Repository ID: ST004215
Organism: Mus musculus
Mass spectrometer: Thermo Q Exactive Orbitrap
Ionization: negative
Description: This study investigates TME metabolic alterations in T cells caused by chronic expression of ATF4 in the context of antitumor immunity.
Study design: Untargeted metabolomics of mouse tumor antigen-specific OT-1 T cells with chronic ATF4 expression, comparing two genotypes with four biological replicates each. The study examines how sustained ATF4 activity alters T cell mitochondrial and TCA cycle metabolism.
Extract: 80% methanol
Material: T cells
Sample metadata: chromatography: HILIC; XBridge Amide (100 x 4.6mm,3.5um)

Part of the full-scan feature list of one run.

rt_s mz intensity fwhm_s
480 89.025 9.1e7 13
480 130.051 6.1e5 15
483 75.009 1.3e6 7
483 89.028 6.8e5 17
485 60.017 2.1e6 23
487 141.017 6.8e6 15
497 117.019 3.9e6 15
497 89.022 6.2e5 37
498 122.025 2.2e6 12
500 131.035 1.0e6 7
502 141.017 7.9e6 28
502 96.970 1.6e6 92
502 215.033 8.6e5 20
502 146.046 8.3e5 7
505 111.020 1.1e6 231
507 131.035 5.4e6 7
507 130.082 5.9e5 30
510 173.082 6.5e5 10
512 129.019 2.1e6 7
515 103.004 4.7e6 8
515 237.091 2.3e6 10
517 89.025 9.3e7 37
517 116.072 2.3e7 97
517 119.035 1.2e7 22
517 88.041 1.1e6 53
518 135.030 3.7e6 20
522 141.017 7.5e6 7
523 124.007 3.8e7 22
523 75.009 1.3e6 8
523 249.022 1.2e6 18
523 306.086 7.0e5 15
530 217.048 2.7e6 20
530 181.072 2.2e6 18
530 75.009 1.3e6 15
533 114.056 8.4e6 22
535 89.025 9.1e7 18
535 161.045 1.0e6 17
537 122.025 2.4e6 38
537 92.035 6.0e5 13
538 116.072 2.4e7 20
538 148.044 1.7e6 120
538 88.041 1.2e6 17
540 89.025 8.8e7 17
540 130.083 5.8e5 40
542 119.035 1.2e7 27
542 141.017 9.0e6 20
543 122.025 2.3e6 8
545 75.009 1.2e6 23
547 145.014 2.6e6 10
547 89.022 6.6e5 15
548 116.072 2.3e7 7
548 141.017 8.9e6 7
548 117.019 5.2e6 7
550 92.035 5.9e5 17
553 117.019 8.0e6 8
557 145.051 1.0e6 23
560 115.004 6.1e6 15
562 141.017 1.1e7 25
562 88.041 1.1e6 7
562 195.051 5.8e5 22
563 75.009 1.3e6 13
567 87.009 1.4e6 28
567 89.022 7.0e5 25
567 130.082 6.5e5 60
568 116.072 2.3e7 25
568 131.035 9.9e5 17
568 129.019 9.1e5 20
570 173.009 3.4e6 12
570 122.025 2.5e6 7
572 89.025 9.1e7 18
572 119.035 1.2e7 58
572 92.035 6.6e5 22
575 108.012 1.4e6 13
575 75.009 1.3e6 8
577 117.019 5.9e6 10
577 60.017 2.1e6 7
577 131.035 7.7e5 8
580 164.072 6.0e6 301
582 89.025 9.0e7 8
582 130.087 8.1e7 180
582 116.072 2.5e7 245
582 147.030 8.4e6 18
582 148.044 1.6e6 181
582 114.056 1.2e6 131
583 75.009 1.2e6 10
587 60.017 2.3e6 22
588 130.051 4.3e6 22
588 88.041 3.3e6 20
588 130.082 5.9e5 25
597 173.009 2.6e6 10
597 129.019 7.7e5 18
598 122.025 2.6e6 22
598 75.009 1.3e6 28
598 89.022 7.8e5 28
602 134.018 3.4e6 8
603 89.025 9.2e7 30
603 117.075 1.2e6 268
603 130.092 6.8e5 317
603 92.035 6.6e5 13
605 118.051 8.4e5 41
